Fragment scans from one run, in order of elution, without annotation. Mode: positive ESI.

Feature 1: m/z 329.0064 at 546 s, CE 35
287.880	100
253.045	85
283.071	33
250.929	30
286.029	25
311.063	24
285.036	17
268.916	16
175.124	10
308.222	9
267.064	8
187.194	8
301.014	6
176.888	6

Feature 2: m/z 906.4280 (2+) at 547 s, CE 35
672.177	100
340.923	52
808.648	51
889.595	49
622.599	38
625.908	38
324.996	28
888.206	27
814.677	26
429.921	16

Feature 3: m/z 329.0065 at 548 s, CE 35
287.962	100
252.980	71
310.764	69
251.013	54
283.131	44
285.084	32
300.941	18
305.871	16
286.045	15
268.878	14
175.036	11
292.873	11
187.145	11
239.109	9

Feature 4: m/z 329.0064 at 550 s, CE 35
287.975	100
252.931	72
250.947	45
310.758	29
283.220	23
285.085	20
286.053	16
187.153	13
239.061	12
305.805	12
174.990	11
176.963	11
268.985	9
213.095	8

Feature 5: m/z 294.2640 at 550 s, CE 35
248.995	100

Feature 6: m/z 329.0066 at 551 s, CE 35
287.877	100
252.878	95
251.017	57
283.157	33
311.203	26
284.955	24
285.978	15
310.245	13
293.128	12
300.863	12
174.961	12
284.077	11
177.106	10
239.117	10

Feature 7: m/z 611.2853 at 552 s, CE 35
449.194	100
398.286	95
397.255	46
448.190	46
578.300	33
450.243	19
399.274	17
437.147	14
195.087	13
366.250	11
369.227	9
236.169	8
579.323	8
436.140	6

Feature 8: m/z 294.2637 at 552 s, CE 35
249.030	100
247.946	8
276.022	4

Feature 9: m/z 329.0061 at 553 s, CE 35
287.964	100
253.022	69
310.931	33
283.120	33
251.035	28
175.022	23
284.918	22
286.014	14
287.016	13
305.881	12
293.159	12
269.043	11
177.201	10
187.135	9

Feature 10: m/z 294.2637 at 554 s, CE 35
249.006	100

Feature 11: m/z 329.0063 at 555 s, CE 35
287.938	100
252.881	75
283.120	41
311.042	39
250.906	35
174.970	20
284.813	18
310.279	15
301.052	15
187.130	14
297.119	11
268.799	11
305.986	10
176.958	10

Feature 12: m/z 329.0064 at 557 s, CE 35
287.906	100
252.936	97
251.015	41
283.051	31
311.188	29
305.680	24
285.119	19
175.002	16
286.086	13
268.778	11
187.161	9
177.038	8
99.098	7
213.050	6

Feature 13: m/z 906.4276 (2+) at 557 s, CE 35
861.765	100
714.102	68
807.716	51
530.812	47
548.483	42
812.911	41
777.229	38
790.304	37
707.812	27
753.694	23
695.815	19
890.030	19
701.743	17
340.933	15

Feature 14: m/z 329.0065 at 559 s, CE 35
287.919	100
252.905	87
250.891	45
283.059	40
311.262	28
285.106	24
187.167	22
269.059	16
301.143	15
213.099	13
174.944	12
286.044	11
284.129	10
266.310	8

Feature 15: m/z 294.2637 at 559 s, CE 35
249.169	100

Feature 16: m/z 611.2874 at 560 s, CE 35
449.213	100
398.244	92
397.207	43
448.169	40
578.260	31
450.264	19
399.232	18
195.097	15
437.195	13
366.232	12
369.316	9
579.270	8
436.280	8
196.215	6

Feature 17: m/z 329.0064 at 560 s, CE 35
252.951	100
288.078	96
250.865	51
285.084	44
311.068	38
283.117	36
268.948	20
293.182	17
286.146	12
176.808	12
175.095	12
301.177	11
213.260	9
319.880	8

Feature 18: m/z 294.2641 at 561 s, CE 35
249.011	100

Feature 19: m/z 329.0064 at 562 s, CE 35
252.958	100
288.104	81
311.004	45
283.087	39
251.010	38
285.092	27
268.982	25
175.001	19
287.356	15
300.749	14
213.075	10
286.019	9
187.113	8
305.732	8

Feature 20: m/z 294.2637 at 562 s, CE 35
248.974	100

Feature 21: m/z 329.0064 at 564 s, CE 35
252.934	100
288.082	92
250.894	67
310.982	31
285.203	31
283.117	22
177.032	18
299.090	15
187.089	15
286.037	13
174.989	12
269.150	11
287.357	11
310.224	9

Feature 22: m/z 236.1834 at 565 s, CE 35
86.098	100
166.106	35

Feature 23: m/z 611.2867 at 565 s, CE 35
449.220	100
398.286	100
397.334	53
448.214	39
578.251	32
399.288	20
450.303	20
437.218	17
366.238	16
195.107	14
369.303	12
579.315	9
368.270	8
196.180	8

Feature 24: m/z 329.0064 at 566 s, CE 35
253.032	100
287.927	67
311.118	34
251.038	33
285.150	26
268.966	22
282.932	22
174.988	19
283.802	11
310.109	8
256.827	7
286.130	7
255.153	7
177.107	6

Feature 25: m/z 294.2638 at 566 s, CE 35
249.096	100

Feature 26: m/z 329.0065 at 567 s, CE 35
252.986	100
287.944	94
311.200	46
251.022	44
282.972	31
285.119	29
268.872	24
286.113	21
174.986	18
305.780	14
300.917	12
187.239	11
310.229	11
292.922	10

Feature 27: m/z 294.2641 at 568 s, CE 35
249.067	100
247.937	6

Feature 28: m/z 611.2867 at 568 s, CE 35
449.188	100
398.197	95
397.244	45
448.164	40
578.316	28
450.305	18
399.288	16
195.059	13
437.138	13
366.243	11
369.169	10
579.261	9
196.127	6
365.231	6

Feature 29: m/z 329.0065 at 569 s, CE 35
253.015	100
287.898	93
311.038	44
284.982	32
250.945	30
283.096	29
175.020	28
268.978	17
319.739	16
286.103	16
300.940	15
310.191	14
238.852	13
187.240	9

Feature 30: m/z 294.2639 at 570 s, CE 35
249.077	100
248.099	5

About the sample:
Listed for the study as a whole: Allium tuberosum, Allium fistulosum x Allium tuberosum, Allium fistulosum, blank sample
Instrument: LTQ-FT (Thermo Fisher Scientific)
This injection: cultivar: Kinumidori; organism: Allium tuberosum; tissue: leaf
Dataset: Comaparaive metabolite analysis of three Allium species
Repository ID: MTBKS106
